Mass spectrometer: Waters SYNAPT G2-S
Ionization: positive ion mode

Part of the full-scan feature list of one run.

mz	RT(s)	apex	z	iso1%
160.098	591	3.1e2	-	-
126.067	591	3.0e2	-	-
352.897	591	3.0e2	-	-
235.131	591	1.6e2	-	-
268.850	595	8.9e2	-	-
304.300	595	3.9e2	-	-
540.799	595	3.8e2	-	-
185.890	595	3.7e2	-	-
153.114	595	3.4e2	-	-
388.852	595	2.8e2	-	-
218.141	595	2.5e2	-	-
389.251	595	2.3e2	-	-
310.835	595	1.8e2	-	-
201.074	599	1.1e3	-	-
199.181	599	1.1e3	-	-
360.244	599	9.9e2	-	-
384.748	599	3.7e2	-	-
153.103	599	3.7e2	-	-
258.140	599	3.1e2	-	-
166.110	599	3.1e2	-	-
232.169	599	2.8e2	-	-
309.206	599	2.8e2	-	-
208.145	599	2.0e2	-	-
173.108	599	1.8e2	-	-
301.075	602	1.5e3	1	23
166.085	602	1.3e3	-	-
377.209	602	1.3e3	-	-
252.876	602	1.1e3	-	-
133.065	602	1.0e3	-	-
218.109	602	8.2e2	-	-
289.126	602	7.5e2	-	-
176.119	602	7.0e2	-	-
207.111	602	6.6e2	-	-
289.155	602	5.6e2	-	-
257.100	602	3.9e2	-	-
192.113	602	3.2e2	-	-
360.362	602	3.2e2	-	-
172.099	602	2.8e2	-	-
351.256	602	1.9e2	-	-
122.097	607	1.5e3	-	-
375.214	607	1.2e3	-	-
245.100	607	1.1e3	-	-
261.131	607	9.9e2	-	-
284.294	607	7.8e2	-	-
215.090	607	6.3e2	-	-
220.110	607	4.0e2	-	-
533.219	607	2.8e2	-	-
229.105	607	2.7e2	-	-
572.735	607	2.7e2	-	-
489.194	607	2.5e2	-	-
262.114	607	2.1e2	-	-
273.094	610	1.4e3	-	-
385.234	610	1.2e3	-	-
401.215	610	4.6e2	-	-
488.781	610	3.8e2	-	-
303.105	610	3.1e2	-	-
259.153	610	3.1e2	-	-
151.123	610	3.1e2	-	-
577.245	610	2.4e2	-	-
279.093	615	1.9e3	-	-
361.147	615	9.9e2	1	27
284.297	615	8.4e2	-	-
224.030	615	6.3e2	-	-
195.122	615	4.3e2	-	-
220.115	615	4.1e2	-	-
232.810	615	3.8e2	-	-
381.108	615	3.7e2	-	-
182.057	615	3.4e2	-	-
150.977	615	2.8e2	-	-
445.169	615	2.6e2	-	-
200.184	615	2.3e2	-	-
220.144	615	2.1e2	-	-
255.158	615	2.0e2	-	-
621.266	615	1.9e2	-	-
370.868	615	1.9e2	-	-
272.191	615	1.8e2	-	-
257.136	619	1.3e3	-	-
261.110	619	1.2e3	-	-
233.078	619	9.1e2	-	-
229.069	619	5.4e2	-	-
284.825	619	4.4e2	-	-
287.147	619	3.8e2	-	-
172.113	619	3.1e2	-	-
343.132	619	2.9e2	-	-
180.102	619	2.8e2	-	-
126.087	619	2.7e2	-	-
207.096	619	2.3e2	-	-
750.785	619	2.3e2	-	-
666.827	619	2.3e2	-	-
182.129	619	2.2e2	-	-
273.131	619	2.0e2	-	-
152.108	619	1.9e2	-	-
144.081	623	7.2e2	-	-
180.114	623	4.3e2	-	-
277.105	623	3.7e2	-	-
179.118	623	3.1e2	-	-
184.112	623	2.4e2	-	-
335.220	623	1.8e2	-	-
524.360	627	8.4e2	-	-
245.136	627	5.5e2	-	-
598.835	627	3.4e2	-	-
172.152	627	3.1e2	-	-
283.227	627	2.2e2	-	-
187.127	630	1.1e3	-	-
195.125	630	3.3e2	-	-
343.173	630	2.6e2	-	-
684.198	630	2.5e2	-	-
175.085	630	2.1e2	-	-
114.894	630	2.0e2	-	-
441.354	635	1.5e3	-	-
230.248	635	8.9e2	-	-
163.098	635	7.2e2	-	-
333.094	635	4.9e2	-	-
650.848	635	3.7e2	-	-
329.228	635	3.5e2	-	-
373.220	635	3.5e2	-	-
566.888	635	3.4e2	-	-
685.200	635	2.0e2	-	-
350.270	635	1.8e2	-	-
175.133	638	5.8e2	-	-
161.107	638	3.7e2	-	-
352.809	638	3.3e2	-	-
149.070	638	2.1e2	-	-
553.381	643	1.6e3	-	-
551.404	643	6.9e2	-	-
194.130	643	4.8e2	-	-
137.071	643	4.2e2	-	-
165.048	643	2.4e2	-	-
243.085	643	1.6e2	-	-
271.188	646	8.2e2	-	-
178.134	646	4.2e2	-	-
283.223	646	3.2e2	-	-
192.138	646	3.1e2	-	-
192.113	646	3.0e2	-	-
130.159	646	2.8e2	-	-
159.094	646	2.2e2	-	-
114.067	651	8.1e2	-	-
290.075	651	4.4e2	-	-
284.823	651	3.5e2	-	-
260.898	651	3.4e2	-	-
184.114	651	3.4e2	-	-
158.154	651	3.2e2	-	-
289.129	651	3.0e2	-	-
284.333	651	2.4e2	-	-
540.802	651	2.1e2	-	-
152.118	654	6.2e2	-	-
152.082	654	4.1e2	-	-
150.128	654	3.4e2	-	-
255.057	654	3.2e2	-	-
232.169	654	2.5e2	-	-
786.825	654	2.4e2	-	-
221.165	654	2.1e2	-	-
183.093	654	1.8e2	-	-
682.795	654	1.7e2	-	-
391.159	654	1.5e2	-	-
582.399	658	1.1e3	-	-
315.178	658	8.3e2	-	-
301.162	658	7.9e2	-	-
514.874	658	5.8e2	-	-
182.058	658	3.9e2	-	-
650.853	658	3.9e2	-	-
156.082	658	3.8e2	-	-
163.123	658	3.2e2	-	-
360.362	658	2.8e2	-	-
240.003	658	2.3e2	-	-
155.118	658	2.3e2	-	-
373.217	658	2.0e2	-	-
776.792	658	1.8e2	-	-
457.270	663	1.6e3	1	33
168.113	663	3.8e2	-	-
126.078	663	3.7e2	-	-
350.253	663	3.4e2	-	-
572.833	663	1.8e2	-	-
377.176	663	1.5e2	-	-
358.369	663	1.4e2	-	-
394.874	666	8.3e2	-	-
255.121	666	5.0e2	-	-
293.176	666	3.3e2	-	-
308.207	666	2.9e2	-	-
150.977	666	2.8e2	-	-
121.077	666	2.6e2	-	-
167.093	666	2.4e2	-	-
702.863	666	2.3e2	-	-
177.140	666	2.2e2	-	-
204.123	666	2.0e2	-	-
176.082	666	1.8e2	-	-
333.096	671	4.7e2	-	-
274.873	671	4.7e2	-	-
634.877	671	2.7e2	-	-
150.092	671	2.7e2	-	-
422.881	671	1.6e2	-	-
192.150	671	1.4e2	-	-
609.445	674	7.3e2	-	-
611.421	674	6.9e2	-	-
139.124	674	4.4e2	-	-
338.108	674	3.2e2	-	-
244.924	674	3.2e2	-	-
262.180	674	2.8e2	-	-
362.150	674	2.5e2	-	-
256.264	674	2.1e2	-	-
231.251	674	2.1e2	-	-
817.663	674	2.0e2	-	-
180.080	674	1.8e2	-	-
125.108	679	1.4e3	-	-
164.119	679	4.8e2	-	-
289.068	679	4.1e2	-	-
279.192	679	3.1e2	-	-
343.169	679	2.7e2	-	-
520.820	679	2.4e2	-	-
228.233	679	2.0e2	-	-
299.147	679	1.5e2	-	-
243.121	682	1.0e3	-	-
381.109	682	5.0e2	-	-
498.902	682	4.6e2	-	-
135.003	682	4.1e2	-	-
155.155	682	3.5e2	-	-
203.131	682	3.0e2	-	-
429.319	682	2.1e2	-	-
399.249	682	1.8e2	-	-
195.121	686	4.0e2	-	-
191.130	686	3.9e2	-	-
135.092	686	3.6e2	-	-
582.867	686	3.6e2	-	-
303.105	686	3.2e2	-	-
353.208	686	2.8e2	-	-
214.254	686	2.6e2	-	-
465.172	686	2.3e2	-	-
614.808	686	2.2e2	-	-
245.115	686	2.2e2	-	-
257.098	686	1.7e2	-	-
171.100	690	1.0e3	-	-
373.121	690	5.4e2	-	-
136.087	690	4.8e2	-	-
201.111	690	4.2e2	-	-
167.118	690	3.8e2	-	-
333.092	690	3.4e2	-	-
161.107	690	3.0e2	-	-
640.816	690	2.5e2	-	-
370.868	690	2.5e2	-	-
207.125	690	2.4e2	-	-
445.169	690	2.1e2	-	-
425.135	690	2.1e2	-	-
357.147	694	8.0e2	-	-
280.097	694	4.8e2	-	-
734.805	694	3.4e2	-	-
638.467	694	3.4e2	-	-
151.087	694	3.3e2	-	-
373.224	694	2.5e2	-	-
218.129	694	2.4e2	-	-
184.110	694	2.4e2	-	-
255.118	694	2.1e2	-	-
389.097	694	2.1e2	-	-
218.920	694	1.8e2	-	-
149.071	694	1.7e2	-	-
705.129	699	1.3e3	1	71
150.129	699	4.7e2	-	-
305.157	699	4.1e2	-	-
147.092	699	3.7e2	-	-
174.103	699	2.9e2	-	-
175.124	699	2.8e2	-	-
193.110	699	2.1e2	-	-
174.090	699	1.9e2	-	-
179.064	702	1.2e3	1	19
633.111	702	1.2e3	-	-
632.112	702	9.7e2	-	-
294.938	702	3.9e2	-	-
358.150	702	3.2e2	-	-
164.144	702	3.2e2	-	-
113.071	702	2.5e2	-	-
185.115	707	4.8e2	-	-
287.145	707	3.5e2	-	-
133.076	707	3.4e2	-	-
750.783	707	3.1e2	-	-
485.303	707	2.5e2	-	-
289.159	707	2.3e2	-	-
283.226	707	2.2e2	-	-
708.808	707	2.1e2	-	-
291.158	707	1.6e2	-	-
380.897	707	1.4e2	-	-
177.114	710	4.6e2	-	-
478.832	710	3.8e2	-	-
153.067	710	3.3e2	-	-
333.334	710	2.4e2	-	-
272.155	710	1.9e2	-	-
786.831	710	1.6e2	-	-
123.092	713	1.4e3	-	-
758.219	713	9.0e2	1	64
780.147	713	5.3e2	-	-
355.153	713	5.3e2	-	-
333.095	713	5.0e2	-	-
779.154	713	4.9e2	-	-
274.170	713	4.9e2	-	-
371.126	713	3.7e2	-	-
376.216	713	3.0e2	-	-
469.330	713	3.0e2	-	-
802.797	713	2.9e2	-	-
132.080	713	2.9e2	-	-
317.138	713	2.7e2	-	-
251.126	713	2.6e2	-	-
181.134	713	1.6e2	-	-
231.122	718	7.7e2	-	-
193.132	718	4.3e2	-	-
289.154	718	3.9e2	-	-
504.848	718	2.9e2	-	-
204.125	718	2.9e2	-	-
449.198	718	2.4e2	-	-
719.520	718	2.2e2	-	-
162.114	718	2.1e2	-	-
187.095	722	6.0e2	-	-
167.080	722	4.1e2	-	-
444.244	722	3.6e2	-	-
178.098	722	2.7e2	-	-
122.072	722	2.2e2	-	-
425.132	722	2.1e2	-	-
175.086	722	2.1e2	-	-
338.342	722	1.9e2	-	-
108.949	722	1.8e2	-	-
182.191	722	1.7e2	-	-
150.103	726	7.7e2	-	-
550.633	726	3.9e2	-	-
114.092	726	3.4e2	-	-
181.109	726	3.3e2	-	-
410.848	726	3.3e2	-	-
118.066	726	3.1e2	-	-
190.111	726	2.9e2	-	-
206.130	726	2.8e2	-	-
206.192	726	2.3e2	-	-
121.077	726	2.0e2	-	-
164.082	726	2.0e2	-	-
163.086	726	1.4e2	-	-
114.067	730	6.3e2	-	-
165.103	730	4.3e2	-	-
369.296	730	4.3e2	-	-
831.683	730	2.4e2	-	-
465.172	730	1.9e2	-	-
832.238	730	1.8e2	-	-
394.871	734	8.8e2	-	-
232.893	734	5.4e2	-	-
190.098	734	4.6e2	-	-
656.794	734	3.0e2	-	-
178.159	734	2.9e2	-	-
227.124	734	2.8e2	-	-
262.180	734	2.3e2	-	-
180.102	734	2.3e2	-	-
269.137	734	1.6e2	-	-
162.103	738	9.6e2	-	-
718.836	738	5.0e2	-	-
250.867	738	3.7e2	-	-
181.096	738	3.2e2	-	-
124.076	738	3.1e2	-	-
354.895	738	2.5e2	-	-
217.146	738	2.1e2	-	-
174.128	741	1.3e3	-	-
229.106	741	3.9e2	-	-
350.255	741	3.6e2	-	-
356.191	741	2.9e2	-	-
286.952	741	2.3e2	-	-
454.830	741	2.0e2	-	-
849.620	741	1.9e2	-	-
137.108	746	8.7e2	-	-
149.083	746	4.0e2	-	-
359.207	746	2.3e2	-	-
183.095	746	1.8e2	-	-
271.152	749	9.7e2	-	-
138.092	749	4.1e2	-	-
179.118	749	3.3e2	-	-
362.149	749	2.0e2	-	-
109.077	754	8.3e2	-	-
151.123	754	4.2e2	-	-
313.236	754	3.5e2	-	-
343.172	754	3.3e2	-	-
293.173	754	3.2e2	-	-
317.136	754	2.9e2	-	-
166.134	754	2.6e2	-	-
126.068	754	2.5e2	-	-
156.081	754	2.2e2	-	-
449.198	754	1.9e2	-	-
361.235	754	1.8e2	-	-
551.323	754	1.8e2	-	-
239.147	754	1.5e2	-	-
110.072	757	8.1e2	-	-
174.082	757	5.6e2	-	-
313.161	757	4.2e2	-	-
164.107	757	2.9e2	-	-
274.099	757	2.6e2	-	-
302.165	757	2.6e2	-	-
240.232	757	1.6e2	-	-
377.121	762	5.0e2	-	-
685.206	762	3.8e2	-	-
347.131	762	3.5e2	-	-
303.103	762	3.3e2	-	-
358.368	762	2.9e2	-	-
258.141	762	2.8e2	-	-
302.079	762	2.6e2	-	-
179.129	762	2.5e2	-	-
243.085	762	2.2e2	-	-
181.115	762	2.2e2	-	-
488.269	762	2.0e2	-	-
747.549	762	1.7e2	-	-
230.248	766	1.1e3	-	-
